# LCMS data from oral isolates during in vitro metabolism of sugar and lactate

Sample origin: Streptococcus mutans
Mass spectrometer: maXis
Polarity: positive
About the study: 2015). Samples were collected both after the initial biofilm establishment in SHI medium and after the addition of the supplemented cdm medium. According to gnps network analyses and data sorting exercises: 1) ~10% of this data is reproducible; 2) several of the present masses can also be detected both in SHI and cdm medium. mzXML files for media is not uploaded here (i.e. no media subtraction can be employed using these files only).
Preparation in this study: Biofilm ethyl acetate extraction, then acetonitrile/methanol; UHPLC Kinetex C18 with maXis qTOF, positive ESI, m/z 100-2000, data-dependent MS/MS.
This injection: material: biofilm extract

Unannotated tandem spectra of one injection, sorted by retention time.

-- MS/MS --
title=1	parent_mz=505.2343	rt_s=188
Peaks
130.9999 (int. 220), 149.0140 (int. 213),
177.0207 (int. 209), 223.0271 (int. 154),
249.0877 (int. 254), 267.1018 (int. 841),
279.0514 (int. 243), 285.1132 (int. 382),
295.0939 (int. 529), 297.0618 (int. 659),
303.1226 (int. 290), 313.1075 (int. 862),
314.1018 (int. 230), 331.1150 (int. 999),
332.1198 (int. 288), 490.2557 (int. 239),
503.2177 (int. 158), 505.2332 (int. 446)

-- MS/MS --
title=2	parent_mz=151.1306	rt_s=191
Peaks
88.0143 (int. 81), 91.0535 (int. 58),
94.0788 (int. 59), 99.0022 (int. 68),
106.0665 (int. 77), 110.0070 (int. 55),
110.9714 (int. 87), 117.0699 (int. 69),
120.0820 (int. 95), 121.0852 (int. 71),
132.0064 (int. 130), 134.0974 (int. 434),
134.9256 (int. 55), 134.9441 (int. 176),
135.0019 (int. 75), 135.1040 (int. 999),
136.1058 (int. 234), 151.1293 (int. 315)

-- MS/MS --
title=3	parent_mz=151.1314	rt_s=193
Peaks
93.0681 (int. 77), 104.0065 (int. 70),
108.0805 (int. 172), 110.9756 (int. 94),
118.0647 (int. 83), 120.0808 (int. 97),
122.0969 (int. 70), 124.0597 (int. 75),
132.0034 (int. 158), 133.0872 (int. 100),
134.0962 (int. 370), 135.1033 (int. 999),
136.1077 (int. 229), 147.0019 (int. 66),
149.0600 (int. 63), 151.1320 (int. 219)

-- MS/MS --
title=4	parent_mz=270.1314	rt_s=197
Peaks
131.0008 (int. 125), 137.0468 (int. 123),
137.1306 (int. 123), 145.9853 (int. 125),
177.0135 (int. 163), 180.9393 (int. 119),
181.9392 (int. 121), 195.0164 (int. 131),
195.0887 (int. 115), 211.1453 (int. 254),
225.1226 (int. 125), 228.9669 (int. 111),
229.2139 (int. 119), 249.0946 (int. 113),
252.1223 (int. 336), 259.0422 (int. 117),
266.0525 (int. 127), 270.1297 (int. 999)

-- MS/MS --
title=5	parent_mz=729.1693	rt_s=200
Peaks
267.0746 (int. 189), 285.0873 (int. 380),
311.0705 (int. 201), 312.0853 (int. 405),
328.0818 (int. 262), 329.0745 (int. 707),
330.0963 (int. 819), 348.1064 (int. 762),
475.2002 (int. 235), 493.2054 (int. 542),
494.2273 (int. 250), 519.2147 (int. 197),
520.2408 (int. 202), 521.2027 (int. 999),
522.2149 (int. 537), 523.2048 (int. 166),
540.2312 (int. 617), 729.1649 (int. 436)

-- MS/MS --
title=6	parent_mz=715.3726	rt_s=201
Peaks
249.0917 (int. 41), 267.0989 (int. 68),
285.1128 (int. 96), 295.0960 (int. 598),
296.1001 (int. 85), 313.1068 (int. 999),
314.1110 (int. 180), 331.1180 (int. 684),
332.1209 (int. 95), 505.2318 (int. 775),
506.2343 (int. 236), 507.2354 (int. 67),
523.2420 (int. 458), 524.2445 (int. 102)

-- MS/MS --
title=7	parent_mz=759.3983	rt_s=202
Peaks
249.0881 (int. 318), 267.1023 (int. 313),
285.1107 (int. 386), 303.1201 (int. 250),
311.1293 (int. 226), 312.1320 (int. 194),
329.1323 (int. 156), 339.1216 (int. 392),
357.1333 (int. 479), 357.2663 (int. 150),
375.1440 (int. 356), 376.1425 (int. 156),
496.2595 (int. 160), 549.2545 (int. 999),
549.3254 (int. 142), 550.2561 (int. 371),
567.2684 (int. 525), 569.2798 (int. 191)

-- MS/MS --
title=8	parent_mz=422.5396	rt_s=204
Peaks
132.9608 (int. 145), 164.9864 (int. 189),
211.1437 (int. 999), 212.0655 (int. 142),
212.1435 (int. 176), 238.9909 (int. 145),
258.0853 (int. 210), 268.9788 (int. 140),
277.1111 (int. 189), 292.1212 (int. 150),
308.9946 (int. 148), 377.0022 (int. 168),
378.0097 (int. 148), 385.9618 (int. 153),
386.0255 (int. 339), 396.9790 (int. 173),
402.1984 (int. 176), 404.1605 (int. 140)

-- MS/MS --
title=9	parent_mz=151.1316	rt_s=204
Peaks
91.0535 (int. 61), 106.0648 (int. 67),
107.0237 (int. 88), 110.9755 (int. 52),
112.0073 (int. 51), 112.0284 (int. 80),
117.0720 (int. 67), 120.0825 (int. 59),
121.0830 (int. 137), 122.0968 (int. 49),
130.9832 (int. 59), 132.0051 (int. 76),
134.0947 (int. 347), 135.1040 (int. 999),
136.1068 (int. 346), 148.1138 (int. 49),
149.0138 (int. 71), 151.1305 (int. 134)

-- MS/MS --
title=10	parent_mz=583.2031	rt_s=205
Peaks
224.9642 (int. 86), 232.9227 (int. 96),
267.9385 (int. 108), 295.1118 (int. 101),
336.0918 (int. 149), 337.2859 (int. 88),
339.4128 (int. 101), 345.1197 (int. 88),
372.0645 (int. 89), 376.9906 (int. 99),
383.6817 (int. 101), 442.5396 (int. 91),
463.2481 (int. 192), 481.0734 (int. 88),
486.5847 (int. 89), 489.9709 (int. 93),
532.9625 (int. 96), 583.1991 (int. 999)

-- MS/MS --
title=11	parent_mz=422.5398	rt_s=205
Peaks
131.0007 (int. 689), 149.0089 (int. 316),
187.0344 (int. 321), 193.9977 (int. 373),
247.9243 (int. 368), 259.1478 (int. 368),
317.9939 (int. 321), 319.9559 (int. 344),
331.9587 (int. 333), 332.0034 (int. 333),
335.1694 (int. 408), 339.1948 (int. 373),
375.2075 (int. 368), 377.0137 (int. 999),
386.0164 (int. 597), 393.0157 (int. 494),
400.9740 (int. 362), 403.0410 (int. 482)

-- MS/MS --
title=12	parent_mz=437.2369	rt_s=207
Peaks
153.0518 (int. 122), 217.8574 (int. 120),
223.9982 (int. 157), 234.0175 (int. 115),
237.9767 (int. 131), 238.8709 (int. 115),
274.0683 (int. 126), 290.8199 (int. 124),
301.0838 (int. 137), 329.1739 (int. 131),
345.9669 (int. 162), 347.2119 (int. 142),
350.0210 (int. 131), 353.0434 (int. 126),
353.9789 (int. 117), 364.0206 (int. 122),
428.0450 (int. 120), 437.2379 (int. 999)

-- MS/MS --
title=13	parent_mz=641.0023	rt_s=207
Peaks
239.0002 (int. 311), 253.1123 (int. 277),
255.0029 (int. 297), 256.0018 (int. 317),
296.9987 (int. 415), 329.9651 (int. 311),
408.4972 (int. 346), 418.4969 (int. 297),
419.3808 (int. 297), 424.4620 (int. 267),
472.2187 (int. 257), 474.9689 (int. 272),
476.0060 (int. 272), 478.9458 (int. 262),
512.9839 (int. 376), 534.0797 (int. 267),
602.0137 (int. 999), 640.9982 (int. 495)

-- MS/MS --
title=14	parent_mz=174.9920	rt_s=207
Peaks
98.9752 (int. 128), 112.9910 (int. 128),
117.0612 (int. 128), 125.0460 (int. 157),
128.9707 (int. 128), 130.0646 (int. 999),
131.0063 (int. 206), 131.0704 (int. 210),
143.0569 (int. 136), 149.0090 (int. 145),
150.0190 (int. 134), 153.0665 (int. 120),
154.0258 (int. 130), 158.0590 (int. 140),
162.0563 (int. 116), 164.0691 (int. 126),
170.0728 (int. 116), 173.1282 (int. 122)

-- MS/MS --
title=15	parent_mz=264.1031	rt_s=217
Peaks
118.0428 (int. 351), 120.0812 (int. 696),
120.9954 (int. 392), 131.0042 (int. 363),
137.0164 (int. 345), 154.0752 (int. 369),
172.1110 (int. 345), 182.0596 (int. 327),
183.0172 (int. 375), 188.0674 (int. 351),
191.0183 (int. 345), 195.0135 (int. 399),
204.9674 (int. 410), 219.0891 (int. 452),
245.1463 (int. 392), 246.1320 (int. 380),
262.0983 (int. 862), 264.1018 (int. 999)

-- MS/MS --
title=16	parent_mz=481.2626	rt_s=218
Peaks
187.0426 (int. 71), 235.0599 (int. 101),
241.0536 (int. 69), 246.1383 (int. 80),
258.9973 (int. 71), 267.1118 (int. 84),
268.9690 (int. 105), 272.8868 (int. 74),
286.9368 (int. 71), 296.1111 (int. 78),
308.1487 (int. 67), 347.0932 (int. 70),
359.0594 (int. 65), 369.1338 (int. 70),
421.1392 (int. 82), 433.8330 (int. 69),
436.0618 (int. 101), 481.2602 (int. 999)

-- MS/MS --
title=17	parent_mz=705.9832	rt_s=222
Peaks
388.9899 (int. 109), 420.8042 (int. 121),
495.0456 (int. 107), 498.4388 (int. 154),
529.5176 (int. 140), 537.9915 (int. 114),
558.5127 (int. 114), 564.4688 (int. 208),
567.4942 (int. 144), 581.9790 (int. 118),
603.1049 (int. 107), 608.4980 (int. 156),
612.9588 (int. 144), 622.0038 (int. 107),
630.0456 (int. 135), 644.0038 (int. 999),
648.6490 (int. 125), 705.9796 (int. 227)

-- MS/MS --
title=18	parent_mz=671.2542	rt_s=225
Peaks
216.9477 (int. 107), 249.0098 (int. 91),
354.0800 (int. 91), 364.0773 (int. 174),
365.0843 (int. 114), 401.1535 (int. 113),
425.9353 (int. 123), 453.0342 (int. 97),
454.4417 (int. 109), 458.3191 (int. 125),
511.2266 (int. 97), 533.5372 (int. 109),
556.7225 (int. 97), 571.3459 (int. 104),
573.9128 (int. 123), 578.0682 (int. 104),
668.1405 (int. 104), 671.2504 (int. 999)

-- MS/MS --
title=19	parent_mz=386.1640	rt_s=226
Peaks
227.0776 (int. 43), 245.1287 (int. 67),
264.1016 (int. 999), 265.1017 (int. 108),
283.0742 (int. 166), 299.0476 (int. 47),
301.0859 (int. 126), 319.0959 (int. 103),
345.0532 (int. 48)

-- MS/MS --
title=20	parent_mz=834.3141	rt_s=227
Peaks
283.0751 (int. 185), 299.0487 (int. 245),
300.0508 (int. 212), 301.0863 (int. 376),
317.0604 (int. 500), 318.0627 (int. 255),
319.0932 (int. 133), 343.0595 (int. 132),
345.0511 (int. 999), 346.0641 (int. 479),
347.0653 (int. 188), 364.0804 (int. 810),
543.1683 (int. 388), 544.1718 (int. 141),
545.1752 (int. 159), 589.1757 (int. 264),
590.1924 (int. 717), 591.1895 (int. 198)

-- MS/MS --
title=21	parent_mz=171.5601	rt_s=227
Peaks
91.0498 (int. 94), 108.9554 (int. 110),
131.0494 (int. 96), 133.0098 (int. 100),
137.0481 (int. 94), 138.0553 (int. 140),
141.0526 (int. 100), 142.0425 (int. 104),
145.0802 (int. 117), 148.0509 (int. 110),
148.9774 (int. 93), 151.0472 (int. 337),
158.0381 (int. 101), 160.0515 (int. 999),
161.0521 (int. 110), 163.0129 (int. 101),
165.0290 (int. 94), 169.0567 (int. 469)

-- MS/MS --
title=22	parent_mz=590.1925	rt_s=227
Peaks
218.0474 (int. 165), 235.0996 (int. 133),
246.1290 (int. 166), 283.0771 (int. 313),
299.0487 (int. 646), 301.0569 (int. 246),
317.0584 (int. 706), 318.0550 (int. 280),
344.0441 (int. 111), 345.0527 (int. 999),
346.0582 (int. 279), 346.1114 (int. 126),
349.1207 (int. 109), 349.1504 (int. 125),
364.0791 (int. 360), 389.6656 (int. 116),
543.1629 (int. 223), 544.1705 (int. 161)

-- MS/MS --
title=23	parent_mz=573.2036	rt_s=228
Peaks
223.1561 (int. 62), 245.1226 (int. 55),
264.1005 (int. 112), 283.0755 (int. 612),
284.0811 (int. 131), 301.0853 (int. 660),
302.0882 (int. 99), 319.0971 (int. 499),
320.1003 (int. 107), 321.0946 (int. 75),
327.2305 (int. 55), 329.0818 (int. 999),
330.0787 (int. 158), 347.0917 (int. 350),
348.0939 (int. 67), 452.5496 (int. 79),
527.1960 (int. 136), 528.2092 (int. 62)

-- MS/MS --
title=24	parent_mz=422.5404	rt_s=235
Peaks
130.9987 (int. 387), 134.9996 (int. 300),
151.0346 (int. 294), 197.1874 (int. 393),
214.9152 (int. 404), 221.0325 (int. 294),
232.0519 (int. 294), 252.0970 (int. 312),
282.0928 (int. 364), 291.9308 (int. 381),
295.1906 (int. 306), 299.8867 (int. 318),
332.1171 (int. 370), 357.9628 (int. 381),
361.0836 (int. 347), 377.0115 (int. 999),
386.0098 (int. 329), 401.2094 (int. 352)

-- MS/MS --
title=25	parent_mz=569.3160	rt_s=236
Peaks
130.9992 (int. 116), 156.9641 (int. 84),
192.9956 (int. 96), 238.0258 (int. 78),
284.9948 (int. 75), 292.9858 (int. 67),
303.1038 (int. 71), 322.9568 (int. 91),
340.0108 (int. 83), 360.8868 (int. 105),
375.1574 (int. 75), 377.4081 (int. 72),
383.8612 (int. 64), 412.0041 (int. 82),
480.5411 (int. 71), 490.0045 (int. 88),
558.3107 (int. 67), 569.3143 (int. 999)

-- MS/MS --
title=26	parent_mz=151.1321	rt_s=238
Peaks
93.0297 (int. 55), 107.0917 (int. 58),
110.0049 (int. 48), 120.0804 (int. 59),
122.0937 (int. 63), 128.9851 (int. 67),
130.0352 (int. 58), 132.0041 (int. 97),
134.0973 (int. 384), 135.1042 (int. 999),
136.1066 (int. 139), 147.0018 (int. 49),
147.0308 (int. 45), 148.1042 (int. 66),
149.0114 (int. 48), 151.1299 (int. 230)

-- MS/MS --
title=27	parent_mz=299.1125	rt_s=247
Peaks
132.9815 (int. 599), 146.0518 (int. 689),
161.0495 (int. 609), 182.0277 (int. 859),
186.0396 (int. 589), 186.9201 (int. 539),
190.9330 (int. 629), 211.1043 (int. 619),
213.0722 (int. 999), 238.0472 (int. 559),
254.1677 (int. 579), 255.1204 (int. 539),
257.1493 (int. 559), 257.2547 (int. 939),
258.0703 (int. 739), 275.2655 (int. 579),
281.1542 (int. 559), 294.9614 (int. 660)

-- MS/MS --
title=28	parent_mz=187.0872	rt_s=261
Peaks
97.0976 (int. 151), 98.9467 (int. 137),
100.9562 (int. 147), 100.9943 (int. 154),
115.9642 (int. 163), 119.0419 (int. 159),
120.0447 (int. 156), 125.0932 (int. 358),
127.1084 (int. 227), 133.0757 (int. 149),
145.1027 (int. 156), 149.1229 (int. 142),
153.0912 (int. 156), 161.0572 (int. 154),
165.0546 (int. 142), 168.0983 (int. 168),
185.0692 (int. 147), 187.0852 (int. 999)

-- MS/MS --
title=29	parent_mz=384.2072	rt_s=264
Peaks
130.0624 (int. 146), 158.9978 (int. 139),
172.1163 (int. 158), 173.0758 (int. 125),
188.1034 (int. 139), 210.1137 (int. 122),
226.8967 (int. 115), 233.1020 (int. 139),
236.0403 (int. 193), 271.9604 (int. 120),
290.9522 (int. 146), 291.0342 (int. 141),
331.2321 (int. 137), 360.2460 (int. 132),
361.0230 (int. 132), 373.7133 (int. 125),
381.7002 (int. 167), 384.2033 (int. 999)

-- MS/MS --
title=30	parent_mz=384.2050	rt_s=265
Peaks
166.0455 (int. 712), 179.0675 (int. 746),
194.9107 (int. 919), 194.9802 (int. 666),
221.1170 (int. 999), 232.9562 (int. 746),
233.1124 (int. 655), 241.0505 (int. 655),
286.1181 (int. 666), 287.0311 (int. 793),
296.1932 (int. 689), 300.9180 (int. 655),
304.8699 (int. 689), 308.0717 (int. 827),
311.1920 (int. 735), 330.0916 (int. 781),
331.2188 (int. 942), 338.0686 (int. 919)

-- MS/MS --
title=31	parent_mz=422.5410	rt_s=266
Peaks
131.0007 (int. 480), 155.1145 (int. 193),
173.1308 (int. 182), 179.0702 (int. 175),
184.9500 (int. 231), 189.0759 (int. 217),
231.1403 (int. 200), 233.0200 (int. 193),
245.0062 (int. 179), 257.1207 (int. 193),
331.2207 (int. 172), 338.2151 (int. 217),
341.1926 (int. 189), 351.9599 (int. 207),
377.0181 (int. 999), 377.1375 (int. 186),
395.9607 (int. 315), 420.1433 (int. 186)

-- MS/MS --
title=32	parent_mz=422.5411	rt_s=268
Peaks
131.0061 (int. 471), 149.0406 (int. 471),
151.0102 (int. 528), 184.9798 (int. 601),
197.9623 (int. 479), 240.0875 (int. 617),
260.9933 (int. 520), 287.9558 (int. 463),
303.1247 (int. 471), 330.9781 (int. 495),
347.1118 (int. 463), 356.9921 (int. 528),
377.0228 (int. 999), 378.0148 (int. 560),
378.0967 (int. 520), 393.1540 (int. 544),
410.2045 (int. 641), 420.1162 (int. 520)

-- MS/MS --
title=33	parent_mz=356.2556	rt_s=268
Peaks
91.0592 (int. 87), 132.1059 (int. 95),
154.1605 (int. 452), 179.1075 (int. 92),
183.9581 (int. 101), 197.1250 (int. 173),
197.1638 (int. 147), 219.9864 (int. 103),
237.9829 (int. 90), 239.1735 (int. 182),
240.1759 (int. 141), 240.9610 (int. 92),
243.1704 (int. 501), 244.1828 (int. 89),
245.0187 (int. 118), 298.2416 (int. 107),
341.0355 (int. 109), 356.2535 (int. 999)

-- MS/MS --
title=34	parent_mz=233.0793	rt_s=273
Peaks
118.0689 (int. 76), 119.0897 (int. 54),
120.0797 (int. 52), 120.9976 (int. 51),
146.9391 (int. 52), 151.0052 (int. 59),
152.0268 (int. 61), 156.8968 (int. 54),
196.0627 (int. 70), 202.0885 (int. 81),
204.9361 (int. 57), 208.0619 (int. 66),
212.9649 (int. 53), 214.9123 (int. 58),
215.1275 (int. 66), 215.9785 (int. 59),
216.1277 (int. 74), 233.0776 (int. 999)

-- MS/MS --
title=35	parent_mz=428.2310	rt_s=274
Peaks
106.9064 (int. 95), 133.1055 (int. 110),
144.0751 (int. 120), 210.1167 (int. 115),
238.0596 (int. 125), 253.7682 (int. 103),
257.1973 (int. 96), 303.0103 (int. 108),
344.1961 (int. 127), 383.9704 (int. 110),
393.0829 (int. 112), 395.1191 (int. 151),
405.6624 (int. 103), 417.2345 (int. 179),
425.2159 (int. 101), 426.1292 (int. 187),
426.3914 (int. 108), 428.2307 (int. 999)

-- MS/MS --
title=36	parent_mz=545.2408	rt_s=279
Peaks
189.0457 (int. 112), 236.0923 (int. 108),
337.1800 (int. 155), 348.1247 (int. 101),
361.9348 (int. 119), 384.0678 (int. 112),
414.1924 (int. 110), 458.2296 (int. 101),
480.7462 (int. 121), 485.7730 (int. 101),
494.2719 (int. 596), 494.7729 (int. 161),
495.7629 (int. 99), 497.0714 (int. 99),
505.2676 (int. 117), 542.7317 (int. 103),
543.2297 (int. 163), 545.2399 (int. 999)

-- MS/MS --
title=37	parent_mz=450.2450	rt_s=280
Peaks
144.0823 (int. 156), 229.1511 (int. 108),
242.9855 (int. 118), 275.2755 (int. 147),
276.1507 (int. 108), 285.1642 (int. 106),
301.9338 (int. 120), 324.0271 (int. 106),
331.3583 (int. 111), 333.9900 (int. 132),
340.2310 (int. 127), 353.9751 (int. 105),
379.9600 (int. 103), 384.1341 (int. 101),
439.7585 (int. 113), 441.2636 (int. 120),
444.8242 (int. 105), 450.2410 (int. 999)

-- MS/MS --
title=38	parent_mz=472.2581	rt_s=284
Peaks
164.9420 (int. 64), 179.0223 (int. 66),
187.9885 (int. 63), 196.0878 (int. 66),
214.0350 (int. 56), 218.9868 (int. 57),
232.1307 (int. 76), 233.0960 (int. 66),
311.1078 (int. 57), 369.0229 (int. 56),
372.9981 (int. 58), 391.9749 (int. 60),
422.0055 (int. 61), 427.1437 (int. 71),
447.2496 (int. 59), 461.2706 (int. 96),
469.7683 (int. 65), 472.2547 (int. 999)

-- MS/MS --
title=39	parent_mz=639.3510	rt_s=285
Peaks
132.0811 (int. 291), 133.0837 (int. 233),
201.1388 (int. 999), 229.1305 (int. 373),
258.1301 (int. 397), 277.1078 (int. 258),
302.9376 (int. 229), 309.9470 (int. 233),
321.9848 (int. 229), 331.2026 (int. 319),
332.0978 (int. 270), 347.0821 (int. 242),
392.9645 (int. 229), 426.8394 (int. 233),
549.1102 (int. 242), 636.3458 (int. 237),
637.2246 (int. 279), 639.3494 (int. 831)

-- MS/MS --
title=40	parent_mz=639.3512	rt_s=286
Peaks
202.9949 (int. 324), 229.1658 (int. 446),
251.9896 (int. 351), 256.0122 (int. 446),
257.0058 (int. 324), 257.1256 (int. 361),
347.9131 (int. 393), 363.9748 (int. 330),
384.0017 (int. 324), 417.0163 (int. 330),
428.3992 (int. 340), 460.9517 (int. 356),
470.5595 (int. 399), 473.9979 (int. 351),
512.9839 (int. 340), 546.9796 (int. 351),
602.0256 (int. 330), 639.3463 (int. 999)

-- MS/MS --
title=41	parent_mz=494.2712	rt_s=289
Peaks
143.8793 (int. 88), 166.0917 (int. 95),
177.1075 (int. 92), 185.0096 (int. 92),
194.9858 (int. 90), 240.0998 (int. 93),
286.1586 (int. 97), 303.1757 (int. 111),
322.9748 (int. 100), 352.9762 (int. 113),
374.9609 (int. 95), 444.0901 (int. 93),
478.2144 (int. 95), 483.7641 (int. 88),
491.3024 (int. 88), 492.6885 (int. 92),
492.7592 (int. 113), 494.2724 (int. 999)

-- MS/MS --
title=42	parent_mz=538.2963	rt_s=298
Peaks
107.9667 (int. 205), 133.0871 (int. 137),
156.1374 (int. 104), 166.9854 (int. 143),
188.1002 (int. 111), 269.9948 (int. 123),
276.9521 (int. 113), 360.2104 (int. 111),
377.0100 (int. 139), 419.2708 (int. 147),
433.4973 (int. 125), 444.1111 (int. 125),
450.1879 (int. 117), 451.0159 (int. 151),
527.3139 (int. 131), 529.1470 (int. 106),
535.8243 (int. 213), 538.2983 (int. 999)

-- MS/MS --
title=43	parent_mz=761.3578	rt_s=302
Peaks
115.0374 (int. 134), 145.0442 (int. 146),
310.9884 (int. 172), 378.9368 (int. 132),
379.9563 (int. 132), 416.1509 (int. 157),
439.0924 (int. 146), 450.4708 (int. 155),
585.9371 (int. 128), 608.9940 (int. 161),
641.9153 (int. 146), 670.8850 (int. 146),
673.9711 (int. 125), 721.9464 (int. 195),
733.3610 (int. 137), 734.3704 (int. 172),
757.4073 (int. 150), 761.3523 (int. 999)

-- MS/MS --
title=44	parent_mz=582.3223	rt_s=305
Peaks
144.0788 (int. 95), 205.0132 (int. 78),
263.1443 (int. 85), 337.2643 (int. 148),
356.1767 (int. 95), 376.2223 (int. 81),
390.9710 (int. 93), 410.9789 (int. 102),
432.0567 (int. 81), 447.7760 (int. 95),
495.5820 (int. 89), 566.6559 (int. 82),
571.3399 (int. 103), 579.1887 (int. 81),
579.2639 (int. 86), 579.3161 (int. 170),
579.8306 (int. 91), 582.3196 (int. 999)

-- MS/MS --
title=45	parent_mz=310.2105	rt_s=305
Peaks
107.0073 (int. 154), 107.0897 (int. 122),
113.0587 (int. 112), 146.9946 (int. 106),
155.9162 (int. 93), 182.0829 (int. 93),
190.1557 (int. 108), 197.1316 (int. 108),
203.9829 (int. 128), 205.1386 (int. 97),
224.0311 (int. 104), 229.1899 (int. 114),
244.0167 (int. 102), 250.1770 (int. 999),
263.1230 (int. 106), 279.2023 (int. 128),
290.1281 (int. 100), 295.0676 (int. 148)

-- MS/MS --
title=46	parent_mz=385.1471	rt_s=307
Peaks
131.9942 (int. 112), 154.0839 (int. 141),
177.0069 (int. 116), 195.0609 (int. 139),
207.0384 (int. 107), 213.0686 (int. 249),
228.9368 (int. 141), 241.0444 (int. 110),
271.0456 (int. 126), 281.0955 (int. 120),
313.2114 (int. 145), 319.1521 (int. 110),
335.9388 (int. 135), 339.0135 (int. 126),
342.0212 (int. 122), 342.1795 (int. 112),
383.1714 (int. 107), 385.1466 (int. 999)

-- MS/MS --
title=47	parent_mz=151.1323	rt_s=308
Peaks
93.0604 (int. 67), 107.0732 (int. 144),
115.0566 (int. 87), 120.0811 (int. 79),
121.0802 (int. 83), 122.1013 (int. 68),
128.0210 (int. 55), 128.9798 (int. 53),
131.0015 (int. 81), 132.0010 (int. 69),
134.0973 (int. 382), 135.1044 (int. 999),
136.1086 (int. 285), 139.0765 (int. 60),
148.1115 (int. 66), 149.0551 (int. 131),
149.1208 (int. 83), 151.1297 (int. 388)

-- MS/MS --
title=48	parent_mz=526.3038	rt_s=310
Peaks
171.0920 (int. 328), 183.0980 (int. 146),
200.1214 (int. 148), 212.9997 (int. 178),
215.9873 (int. 178), 227.1561 (int. 435),
255.1297 (int. 148), 267.1451 (int. 176),
284.1757 (int. 213), 297.1271 (int. 169),
312.1699 (int. 525), 320.1803 (int. 148),
322.0919 (int. 155), 381.0123 (int. 148),
395.2229 (int. 210), 396.2537 (int. 171),
432.1392 (int. 160), 526.3002 (int. 999)

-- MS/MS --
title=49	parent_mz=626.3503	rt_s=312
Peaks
211.9931 (int. 89), 249.1104 (int. 115),
313.9894 (int. 84), 331.2607 (int. 84),
346.3521 (int. 100), 355.9400 (int. 85),
458.9841 (int. 77), 477.0027 (int. 88),
478.9818 (int. 121), 486.5543 (int. 80),
488.0568 (int. 82), 539.9958 (int. 78),
541.0148 (int. 203), 542.0018 (int. 121),
622.0256 (int. 218), 623.0298 (int. 999),
623.8625 (int. 125), 624.0372 (int. 639)

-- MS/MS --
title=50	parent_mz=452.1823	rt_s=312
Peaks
149.0697 (int. 141), 154.0827 (int. 117),
155.0799 (int. 114), 177.0043 (int. 117),
198.9380 (int. 134), 213.0666 (int. 154),
225.0659 (int. 119), 247.0197 (int. 121),
251.1382 (int. 189), 276.9787 (int. 174),
294.9684 (int. 141), 339.0919 (int. 119),
354.8782 (int. 156), 397.1933 (int. 121),
406.1797 (int. 143), 431.0024 (int. 132),
449.1878 (int. 119), 452.1840 (int. 999)

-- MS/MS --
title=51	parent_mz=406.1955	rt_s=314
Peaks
116.0750 (int. 201), 194.0006 (int. 265),
204.9391 (int. 193), 214.0060 (int. 185),
214.9415 (int. 160), 245.9386 (int. 168),
248.9208 (int. 166), 275.0907 (int. 179),
306.9238 (int. 182), 307.1262 (int. 152),
313.1507 (int. 160), 313.9965 (int. 199),
341.2378 (int. 157), 346.9525 (int. 168),
350.9414 (int. 163), 363.1573 (int. 163),
385.1101 (int. 155), 406.1921 (int. 999)

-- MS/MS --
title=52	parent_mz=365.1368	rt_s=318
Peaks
100.9903 (int. 122), 120.0811 (int. 128),
136.1165 (int. 139), 160.0410 (int. 107),
170.0547 (int. 111), 217.0064 (int. 114),
227.1337 (int. 133), 228.9489 (int. 109),
247.0854 (int. 114), 263.1230 (int. 162),
293.0404 (int. 111), 305.0613 (int. 139),
327.2523 (int. 116), 330.0990 (int. 145),
331.0253 (int. 133), 337.1144 (int. 118),
363.2652 (int. 122), 365.1338 (int. 999)

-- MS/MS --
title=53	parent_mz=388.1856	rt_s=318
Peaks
120.0765 (int. 212), 132.0813 (int. 242),
146.0984 (int. 216), 157.0639 (int. 202),
184.0739 (int. 372), 184.0937 (int. 355),
188.0695 (int. 236), 188.1421 (int. 999),
189.1499 (int. 239), 211.0814 (int. 219),
212.0656 (int. 206), 229.0927 (int. 710),
230.1003 (int. 222), 231.1010 (int. 219),
273.1573 (int. 329), 277.1551 (int. 677),
307.9707 (int. 212), 338.0066 (int. 216)

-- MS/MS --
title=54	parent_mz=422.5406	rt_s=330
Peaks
141.0715 (int. 362), 149.0137 (int. 362),
184.0876 (int. 494), 210.0330 (int. 327),
229.9557 (int. 402), 232.9410 (int. 344),
239.1879 (int. 413), 246.1852 (int. 356),
251.2224 (int. 356), 258.0022 (int. 419),
265.9811 (int. 488), 313.1929 (int. 362),
328.1204 (int. 339), 331.2171 (int. 350),
346.9894 (int. 339), 377.0197 (int. 999),
386.0205 (int. 362), 413.9738 (int. 454)

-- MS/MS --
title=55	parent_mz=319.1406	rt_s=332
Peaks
108.0602 (int. 128), 109.0613 (int. 102),
132.0033 (int. 84), 136.0520 (int. 87),
146.0340 (int. 87), 148.0494 (int. 87),
163.0615 (int. 86), 186.9909 (int. 104),
188.0483 (int. 84), 215.1516 (int. 102),
230.1036 (int. 84), 231.1218 (int. 113),
233.1445 (int. 81), 238.0043 (int. 91),
259.1062 (int. 83), 278.1225 (int. 91),
317.2036 (int. 96), 319.1393 (int. 999)

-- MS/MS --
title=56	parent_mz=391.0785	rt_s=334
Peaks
134.0670 (int. 90), 165.9798 (int. 131),
166.9856 (int. 168), 241.0604 (int. 240),
241.0845 (int. 116), 248.0649 (int. 254),
249.0721 (int. 127), 249.1009 (int. 92),
249.1574 (int. 108), 263.0841 (int. 107),
270.0733 (int. 96), 278.0760 (int. 149),
332.0869 (int. 97), 348.9941 (int. 111),
351.0009 (int. 94), 369.0350 (int. 111),
378.9601 (int. 103), 391.0771 (int. 999)

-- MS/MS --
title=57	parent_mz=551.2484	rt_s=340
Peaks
138.0528 (int. 133), 186.9583 (int. 142),
251.0837 (int. 169), 251.1372 (int. 169),
252.1434 (int. 142), 257.0729 (int. 160),
261.0673 (int. 140), 301.1425 (int. 137),
323.0986 (int. 274), 341.1058 (int. 203),
391.0732 (int. 140), 420.1427 (int. 220),
436.2490 (int. 214), 438.1613 (int. 428),
439.1620 (int. 189), 441.4269 (int. 164),
503.1555 (int. 135), 551.2484 (int. 999)

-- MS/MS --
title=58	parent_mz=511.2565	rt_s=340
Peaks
130.0695 (int. 105), 227.1183 (int. 472),
227.1487 (int. 118), 228.1226 (int. 214),
255.1108 (int. 999), 256.1113 (int. 201),
269.9491 (int. 107), 281.1544 (int. 102),
283.1072 (int. 363), 346.0744 (int. 104),
346.1373 (int. 112), 374.8531 (int. 115),
380.1586 (int. 277), 390.4399 (int. 118),
418.4644 (int. 109), 427.4853 (int. 115),
451.1175 (int. 105), 489.7598 (int. 115)

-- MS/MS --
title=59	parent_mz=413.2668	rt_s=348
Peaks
165.9768 (int. 102), 166.9842 (int. 199),
235.0468 (int. 88), 248.0661 (int. 155),
249.0688 (int. 122), 250.0725 (int. 145),
255.0717 (int. 108), 267.0793 (int. 123),
269.0720 (int. 114), 271.0653 (int. 121),
278.0779 (int. 205), 279.0872 (int. 86),
294.0565 (int. 124), 315.0659 (int. 88),
391.0776 (int. 999), 392.0792 (int. 437),
400.0808 (int. 337), 413.2648 (int. 161)

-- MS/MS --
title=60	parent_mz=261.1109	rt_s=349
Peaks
126.9514 (int. 86), 131.0019 (int. 78),
140.9463 (int. 78), 149.0079 (int. 73),
166.9827 (int. 74), 173.0104 (int. 95),
189.0431 (int. 86), 197.0505 (int. 81),
200.9359 (int. 69), 202.1027 (int. 89),
219.0133 (int. 148), 220.9319 (int. 114),
225.0419 (int. 110), 236.0710 (int. 105),
242.0589 (int. 95), 243.1114 (int. 113),
259.1377 (int. 77), 261.1096 (int. 999)
